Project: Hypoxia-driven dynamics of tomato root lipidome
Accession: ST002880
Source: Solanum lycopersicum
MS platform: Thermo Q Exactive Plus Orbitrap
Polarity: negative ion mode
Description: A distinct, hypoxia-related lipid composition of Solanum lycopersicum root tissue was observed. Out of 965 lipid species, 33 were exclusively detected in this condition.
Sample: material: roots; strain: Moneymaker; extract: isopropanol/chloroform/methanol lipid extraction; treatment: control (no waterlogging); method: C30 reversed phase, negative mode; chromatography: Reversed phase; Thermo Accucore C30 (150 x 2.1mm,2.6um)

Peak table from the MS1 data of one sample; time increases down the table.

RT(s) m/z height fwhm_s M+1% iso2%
1028 112.980 1.7e5 13 - -
1030 158.990 1.1e5 32 - -
1030 752.566 8.2e4 9 61 -
1031 117.935 4.3e5 4 - -
1031 145.049 2.2e5 4 - -
1031 870.623 7.7e4 10 - -
1031 798.556 6.5e4 6 55 -
1031 684.579 6.1e4 6 37 -
1032 113.925 3.1e5 5 - -
1033 117.935 4.7e5 5 - -
1034 160.934 6.4e4 14 - -
1036 113.023 2.2e5 3 - -
1036 112.980 1.8e5 15 - -
1036 131.914 1.5e5 35 - -
1036 134.921 7.8e4 15 - -
1036 199.850 6.1e4 14 24 -
1037 118.923 3.6e5 12 - -
1037 113.925 3.4e5 6 - -
1037 142.928 2.9e5 53 - -
1037 220.877 2.7e5 134 - -
1037 216.879 2.5e5 134 - -
1037 100.924 1.6e5 6 - -
1037 200.858 1.4e5 13 - -
1037 130.928 1.2e5 43 - -
1037 190.888 1.1e5 132 - -
1037 336.856 1.0e5 13 - -
1037 156.894 1.0e5 16 - -
1037 160.892 8.9e4 18 - -
1037 333.856 7.2e4 13 - -
1037 206.883 6.1e4 16 - -
1039 117.935 5.0e5 21 - -
1039 461.400 2.0e5 8 29 -
1039 112.946 1.9e5 10 - -
1039 221.878 1.7e5 135 - -
1039 173.925 9.3e4 27 - -
1039 303.898 8.0e4 11 23 -
1039 575.393 6.3e4 8 35 -
1040 149.936 3.2e5 46 - -
1040 103.039 1.2e5 216 - -
1041 257.908 7.3e4 43 - -
